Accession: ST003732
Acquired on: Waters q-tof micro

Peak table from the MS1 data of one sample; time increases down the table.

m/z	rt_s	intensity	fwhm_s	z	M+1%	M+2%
708.511	527	1.3e3	4	1	64	-
570.460	527	8.6e2	2	-	-	-
941.791	528	7.4e2	2	-	-	-
304.304	528	6.0e2	2	-	-	-
925.810	528	5.5e2	2	-	-	-
167.156	528	5.0e2	5	-	-	-
216.923	528	6.1e2	4	-	-	-
421.355	528	5.0e2	4	-	-	-
144.982	529	1.2e3	19	-	-	-
339.346	529	9.3e2	2	-	-	-
195.120	529	8.6e2	1	-	-	-
723.489	529	4.6e2	3	-	-	-
279.094	529	8.3e2	8	-	-	-
241.005	529	5.4e2	3	-	-	-
233.915	529	5.3e2	3	-	-	-
556.437	529	4.7e2	4	-	-	-
242.921	529	4.7e2	1	-	-	-
219.176	530	8.4e2	6	-	-	-
150.129	530	5.1e2	3	-	-	-
327.199	530	4.9e2	8	-	-	-
394.318	530	4.5e2	3	-	-	-
139.123	530	6.7e2	8	-	-	-
570.457	530	5.8e2	1	-	-	-
164.143	530	4.6e2	6	-	-	-
394.335	530	4.6e2	1	-	-	-
701.392	530	8.7e2	2	-	-	-
192.888	530	7.7e2	7	-	-	-
120.982	531	6.6e2	12	-	-	-
255.953	531	4.6e2	2	-	-	-
929.776	531	5.1e2	1	-	-	-
708.506	531	1.1e3	3	-	-	-
283.175	531	5.8e2	2	-	-	-
498.898	531	4.7e2	7	-	-	-
181.034	532	1.0e3	6	-	-	-
498.906	532	5.8e2	2	-	-	-
966.928	532	4.6e2	2	-	-	-
702.419	532	7.6e2	2	-	-	-
111.092	532	5.7e2	4	-	-	-
269.966	532	1.3e3	12	-	-	-
430.910	532	1.2e3	3	-	-	-
133.085	533	8.6e2	3	-	-	-
217.106	533	6.6e2	3	-	-	-
512.414	533	6.4e2	6	-	-	-
526.453	533	6.0e2	2	-	-	-
130.965	533	5.0e2	2	-	-	-
659.480	533	4.8e2	1	-	-	-
707.490	533	9.8e2	12	-	-	-
226.177	533	4.9e2	3	-	-	-
362.926	533	1.0e3	3	-	-	-
105.958	533	5.6e2	1	-	-	-
956.820	533	5.4e2	3	1	88	-
556.438	533	4.7e2	2	1	37	-
723.503	533	9.1e2	4	-	-	-
965.847	533	6.7e2	2	-	-	-
327.381	533	4.8e2	7	-	-	-
164.012	534	1.2e3	12	-	-	-
708.506	534	1.2e3	3	-	-	-
665.458	534	7.8e2	2	-	-	-
955.796	534	7.5e2	4	1	72	-
686.436	534	6.1e2	3	-	-	-
702.407	534	5.6e2	7	-	-	-
377.325	534	5.2e2	4	-	-	-
935.870	534	4.9e2	2	-	-	-
135.084	534	9.5e2	6	-	-	-
339.346	534	9.5e2	3	-	-	-
614.481	534	5.4e2	7	-	-	-
394.337	534	4.9e2	2	-	-	-
909.875	534	9.2e2	3	-	-	-
723.517	534	6.6e2	1	-	-	-
939.825	534	6.0e2	3	-	-	-
241.003	534	5.9e2	8	-	-	-
939.836	535	6.7e2	3	-	-	-
178.159	535	5.0e2	7	-	-	-
369.345	535	4.5e2	1	-	-	-
133.083	535	7.2e2	2	-	-	-
701.434	535	6.5e2	3	-	-	-
130.967	535	5.0e2	3	-	-	-
239.149	535	1.3e3	14	-	-	-
949.882	535	5.9e2	4	-	-	-
164.146	535	5.6e2	2	-	-	-
198.956	535	5.4e2	4	-	-	-
111.091	535	4.8e2	6	-	-	-
267.969	535	1.2e3	7	-	-	-
217.105	535	6.8e2	2	-	-	-
413.266	535	6.2e2	2	-	-	-
219.178	536	9.6e2	7	-	-	-
685.443	536	9.4e2	3	-	-	-
220.935	536	6.6e2	1	-	-	-
321.314	536	5.6e2	4	-	-	-
936.895	536	5.5e2	1	-	-	-
512.411	536	4.9e2	2	-	-	-
269.968	536	1.2e3	3	-	-	-
376.323	536	6.3e2	2	-	-	-
934.880	536	6.0e2	2	-	-	-
302.143	536	5.0e2	4	-	-	-
566.888	536	4.5e2	4	-	-	-
339.344	536	6.4e2	1	-	-	-
371.319	536	4.6e2	3	-	-	-
723.514	536	5.3e2	1	-	-	-
393.291	536	4.7e2	3	-	-	-
393.305	536	6.4e2	3	-	-	-
146.979	536	5.3e2	4	-	-	-
369.353	536	4.9e2	3	-	-	-
226.178	536	4.8e2	3	-	-	-
929.832	536	4.8e2	1	-	-	-
601.473	536	4.7e2	1	-	-	-
430.914	537	1.0e3	4	-	-	-
192.889	537	8.5e2	1	-	-	-
240.233	537	6.4e2	8	-	-	-
267.973	537	1.1e3	2	-	-	-
686.445	537	6.2e2	6	-	-	-
339.340	537	4.5e2	1	-	-	-
723.504	538	5.9e2	1	-	-	-
498.895	538	5.9e2	2	-	-	-
614.487	538	7.2e2	1	-	-	-
928.826	538	4.5e2	1	-	-	-
220.939	538	6.0e2	1	-	-	-
128.953	538	5.7e2	9	-	-	-
970.822	538	4.8e2	2	-	-	-
701.427	538	7.0e2	2	-	-	-
570.446	538	5.5e2	6	-	-	-
393.311	538	4.8e2	3	-	-	-
177.109	539	5.6e2	2	-	-	-
283.174	539	9.7e2	4	-	-	-
948.889	539	7.8e2	3	-	-	-
953.847	539	7.4e2	3	-	-	-
944.816	539	5.4e2	5	-	-	-
105.953	539	6.8e2	3	-	-	-
974.918	539	6.4e2	2	-	-	-
482.402	539	6.3e2	5	-	-	-
162.009	539	5.8e2	5	-	-	-
922.889	539	5.2e2	3	-	-	-
165.019	540	5.4e2	8	-	-	-
468.382	540	4.8e2	5	-	-	-
326.372	540	8.3e2	1	-	-	-
129.055	540	6.7e2	9	-	-	-
321.312	540	6.2e2	2	-	-	-
369.347	540	5.0e2	2	-	-	-
304.298	540	4.9e2	4	-	-	-
84.960	540	5.3e2	8	-	-	-
164.145	540	5.0e2	2	-	-	-
614.478	540	5.4e2	2	-	-	-
102.091	540	5.3e2	1	-	-	-
145.016	540	4.7e2	2	-	-	-
219.175	540	7.3e2	3	-	-	-
949.902	540	6.0e2	1	-	-	-
146.982	540	5.3e2	7	-	-	-
194.885	540	5.1e2	3	-	-	-
701.409	541	1.1e3	2	-	-	-
146.979	541	5.5e2	3	-	-	-
233.910	541	4.8e2	2	-	-	-
254.945	541	5.1e2	2	-	-	-
927.846	541	8.8e2	1	-	-	-
943.807	541	7.0e2	5	-	-	-
166.012	541	5.1e2	5	-	-	-
365.275	541	4.8e2	2	-	-	-
219.179	541	7.3e2	2	-	-	-
377.324	541	4.8e2	6	-	-	-
326.390	541	1.1e3	2	-	-	-
614.482	541	5.0e2	6	-	-	-
283.173	542	7.7e2	2	-	-	-
217.101	542	6.5e2	1	-	-	-
135.091	542	4.7e2	2	-	-	-
723.495	542	7.3e2	3	-	-	-
600.471	542	4.9e2	3	-	-	-
89.060	542	8.7e2	4	-	-	-
702.413	542	4.7e2	2	-	-	-
512.411	542	5.7e2	4	-	-	-
269.968	543	1.1e3	6	-	-	-
194.887	543	6.8e2	4	-	-	-
526.441	543	6.2e2	4	-	-	-
133.099	543	4.6e2	2	-	-	-
615.454	543	4.6e2	1	-	-	-
269.965	543	1.1e3	3	-	-	-
701.407	543	1.1e3	2	-	-	-
962.911	543	8.0e2	5	-	-	-
220.933	543	7.4e2	3	-	-	-
146.982	543	6.0e2	2	-	-	-
327.203	543	8.3e2	1	-	-	-
283.181	543	8.2e2	3	-	-	-
686.434	543	5.1e2	2	-	-	-
369.351	544	5.8e2	2	-	-	-
339.346	544	7.8e2	3	-	-	-
164.142	544	7.2e2	2	-	-	-
267.969	544	1.1e3	4	-	-	-
304.303	544	4.8e2	2	-	-	-
90.985	544	4.8e2	3	-	-	-
983.839	544	6.5e2	2	-	-	-
512.422	544	6.4e2	3	-	-	-
723.516	544	5.4e2	2	-	-	-
217.104	544	6.2e2	3	-	-	-
441.295	544	5.4e2	2	-	-	-
960.830	544	4.6e2	5	-	-	-
283.175	545	9.4e2	2	-	-	-
540.445	545	6.2e2	3	-	-	-
198.956	545	6.1e2	4	-	-	-
498.898	545	5.6e2	3	-	-	-
130.965	545	4.5e2	1	-	-	-
164.010	545	8.7e2	5	-	-	-
150.029	545	7.5e2	2	-	-	-
838.843	545	6.4e2	2	-	-	-
122.981	545	4.6e2	5	-	-	-
164.013	545	1.0e3	15	-	-	-
242.924	545	9.2e2	10	-	-	-
179.046	545	6.2e2	2	-	-	-
321.316	545	5.2e2	5	-	-	-
686.443	545	8.4e2	2	-	-	-
243.942	545	6.9e2	4	-	-	-
111.092	545	5.4e2	7	-	-	-
105.957	545	5.4e2	1	-	-	-
736.542	545	5.2e2	3	-	-	-
240.235	546	6.0e2	1	-	-	-
709.507	546	5.5e2	3	-	-	-
984.842	546	4.8e2	3	1	47	-
226.179	546	5.9e2	7	-	-	-
967.867	546	5.0e2	5	1	78	-
963.914	546	4.5e2	3	-	-	-
941.842	546	8.8e2	3	-	-	-
219.179	546	6.9e2	3	-	-	-
701.405	546	9.4e2	3	-	-	-
936.896	546	8.6e2	2	1	83	-
339.342	546	8.3e2	6	-	-	-
942.858	546	6.5e2	2	-	-	-
102.092	546	6.2e2	2	-	-	-
958.826	546	6.1e2	3	-	-	-
512.408	546	5.7e2	2	-	-	-
178.160	546	5.7e2	3	-	-	-
708.509	547	1.0e3	2	-	-	-
707.493	547	8.3e2	5	-	-	-
339.348	547	7.7e2	2	-	-	-
570.456	547	7.2e2	3	-	-	-
327.199	547	5.7e2	1	-	-	-
665.456	547	5.1e2	1	-	-	-
365.277	547	4.8e2	3	-	-	-
240.231	547	4.6e2	1	-	-	-
413.261	547	4.6e2	2	-	-	-
685.432	547	1.1e3	14	-	-	-
556.452	547	4.7e2	2	-	-	-
707.484	547	7.4e2	4	-	-	-
219.175	547	7.3e2	1	-	-	-
983.845	547	5.9e2	3	-	-	-
360.330	547	5.0e2	4	-	-	-
219.183	548	9.2e2	2	-	-	-
240.233	548	5.6e2	1	-	-	-
496.421	548	5.5e2	3	-	-	-
421.349	548	4.5e2	6	-	-	-
128.953	548	6.3e2	4	-	-	-
130.964	548	4.8e2	2	-	-	-
701.412	548	7.8e2	4	-	-	-
162.007	548	4.7e2	3	-	-	-
377.323	548	5.3e2	2	-	-	-
702.417	549	6.1e2	6	-	-	-
157.049	549	5.7e2	5	-	-	-
177.111	549	5.7e2	1	-	-	-
685.441	549	1.0e3	2	1	38	-
468.389	549	5.3e2	2	-	-	-
394.322	549	4.9e2	2	-	-	-
736.544	550	6.4e2	3	-	-	-
526.431	550	7.6e2	14	-	-	-
241.002	550	5.6e2	4	-	-	-
105.953	550	7.4e2	1	-	-	-
600.477	550	5.0e2	5	-	-	-
253.951	550	4.8e2	6	-	-	-
685.426	550	7.1e2	2	-	-	-
220.934	551	4.6e2	2	-	-	-
133.086	551	9.1e2	2	-	-	-
166.011	551	5.4e2	6	-	-	-
350.256	551	5.2e2	2	-	-	-
135.084	551	9.6e2	14	-	-	-
665.463	551	6.6e2	2	-	-	-
217.104	551	6.0e2	3	-	-	-
496.416	551	4.5e2	2	-	-	-
977.929	551	1.1e3	1	-	-	-
979.921	551	6.9e2	3	-	-	-
701.420	551	6.5e2	1	-	-	-
976.923	551	5.4e2	1	-	-	-
283.174	552	8.0e2	5	-	-	-
570.452	552	6.0e2	4	-	-	-
975.860	552	5.1e2	2	-	-	-
1074.917	552	4.5e2	2	-	-	-
269.965	552	7.5e2	2	-	-	-
150.128	552	6.1e2	4	-	-	-
556.441	552	5.9e2	2	-	-	-
430.911	553	1.2e3	4	-	-	-
150.028	553	6.9e2	4	-	-	-
192.894	553	6.8e2	2	-	-	-
111.092	553	5.1e2	3	-	-	-
737.552	553	4.8e2	2	-	-	-
413.268	553	5.4e2	4	-	-	-
974.851	553	4.9e2	2	-	-	-
157.051	553	4.5e2	3	-	-	-
283.177	553	9.5e2	2	-	-	-
686.431	554	6.2e2	2	-	-	-
709.516	554	6.1e2	2	-	-	-
498.904	554	5.3e2	2	-	-	-
424.363	554	4.8e2	3	-	-	-
221.116	554	4.5e2	5	-	-	-
198.959	554	7.1e2	2	-	-	-
685.429	554	6.9e2	3	-	-	-
192.888	554	8.6e2	5	-	-	-
327.378	554	4.6e2	2	-	-	-
235.912	554	4.6e2	3	-	-	-
600.480	555	5.8e2	2	-	-	-
1074.918	555	4.8e2	2	-	-	-
326.375	555	1.0e3	1	-	-	-
955.864	555	6.4e2	2	-	-	-
950.918	555	7.5e2	1	-	-	-
600.462	555	6.9e2	2	-	-	-
150.026	555	6.3e2	4	-	-	-
955.899	555	6.2e2	1	-	-	-
122.980	555	4.8e2	3	-	-	-
723.519	555	6.5e2	1	-	-	-
377.324	555	8.0e2	3	-	-	-
736.543	555	4.9e2	3	-	-	-
130.159	556	1.1e3	25	-	-	-
951.931	556	6.0e2	2	-	-	-
413.264	556	5.0e2	2	-	-	-
723.504	556	7.6e2	2	-	-	-
125.107	556	5.2e2	5	-	-	-
681.500	556	4.5e2	1	-	-	-
971.845	556	6.9e2	2	-	-	-
220.934	556	6.6e2	9	-	-	-
614.492	556	6.3e2	2	-	-	-
1137.340	556	5.5e2	1	-	-	-
332.329	556	5.0e2	7	-	-	-
526.434	556	8.0e2	2	-	-	-
985.855	556	4.8e2	3	-	-	-
363.315	556	4.7e2	4	-	-	-
145.018	557	5.5e2	5	-	-	-
195.124	557	1.2e3	3	-	-	-
512.418	557	6.3e2	2	-	-	-
327.202	557	5.7e2	6	-	-	-
219.178	557	9.2e2	6	-	-	-
964.922	557	9.1e2	3	-	-	-
302.144	557	5.0e2	4	-	-	-
226.967	557	1.0e3	2	-	-	-
360.322	557	5.3e2	2	-	-	-
498.899	557	5.0e2	5	-	-	-
363.307	557	4.8e2	2	-	-	-
708.509	558	9.8e2	3	-	-	-
219.175	558	8.4e2	2	-	-	-
89.060	558	7.0e2	2	-	-	-
165.019	558	5.8e2	2	-	-	-
283.177	558	7.7e2	6	-	-	-
393.294	558	6.7e2	3	-	-	-
304.300	558	5.9e2	2	-	-	-
413.274	558	4.5e2	2	-	-	-
151.097	558	8.8e2	3	-	-	-
369.352	558	7.2e2	6	-	-	-
150.028	558	6.9e2	3	-	-	-
107.967	558	6.4e2	3	-	-	-
226.177	558	5.0e2	3	-	-	-
336.325	558	4.6e2	2	-	-	-
239.147	558	1.1e3	3	-	-	-
164.013	558	1.1e3	3	-	-	-
100.111	558	4.7e2	2	-	-	-
526.427	558	9.0e2	6	-	-	-
198.956	559	5.5e2	5	-	-	-
139.123	560	8.9e2	3	-	-	-
192.886	560	7.0e2	3	-	-	-
512.410	560	4.5e2	4	-	-	-
243.943	560	6.5e2	3	-	-	-
242.925	560	1.0e3	8	-	-	-
111.091	560	7.7e2	6	-	-	-
253.952	560	4.7e2	8	-	-	-
339.359	560	4.7e2	3	-	-	-
377.320	561	4.5e2	4	-	-	-
217.105	561	6.2e2	8	-	-	-
686.442	561	6.0e2	1	-	-	-
114.091	561	1.1e3	3	-	-	-
723.518	561	5.3e2	2	-	-	-
999.880	561	4.8e2	3	-	-	-
438.377	561	4.7e2	2	-	-	-
978.941	561	4.6e2	4	-	-	-
139.126	561	5.2e2	3	-	-	-
199.004	561	4.8e2	1	-	-	-
192.889	561	6.7e2	4	-	-	-
166.012	561	5.3e2	3	-	-	-
321.317	561	5.2e2	2	-	-	-
240.231	561	4.6e2	2	-	-	-
133.071	562	9.2e2	2	-	-	-
701.414	562	9.1e2	2	-	-	-
393.295	562	7.6e2	2	-	-	-
421.353	562	4.6e2	4	-	-	-
164.010	562	5.4e2	2	-	-	-
413.267	562	4.7e2	1	-	-	-
708.510	562	9.5e2	3	-	-	-
103.963	562	7.5e2	3	-	-	-
304.303	563	5.3e2	2	-	-	-
90.985	563	6.7e2	2	-	-	-
267.968	563	1.2e3	17	-	-	-
241.005	563	7.0e2	1	-	-	-
702.409	563	6.4e2	6	-	-	-
723.505	563	7.2e2	3	-	-	-
114.097	563	5.0e2	2	-	-	-
240.234	563	5.0e2	2	-	-	-
111.092	563	4.9e2	2	-	-	-
701.428	563	9.0e2	1	-	-	-
178.158	563	4.6e2	2	-	-	-
239.149	564	1.1e3	4	-	-	-
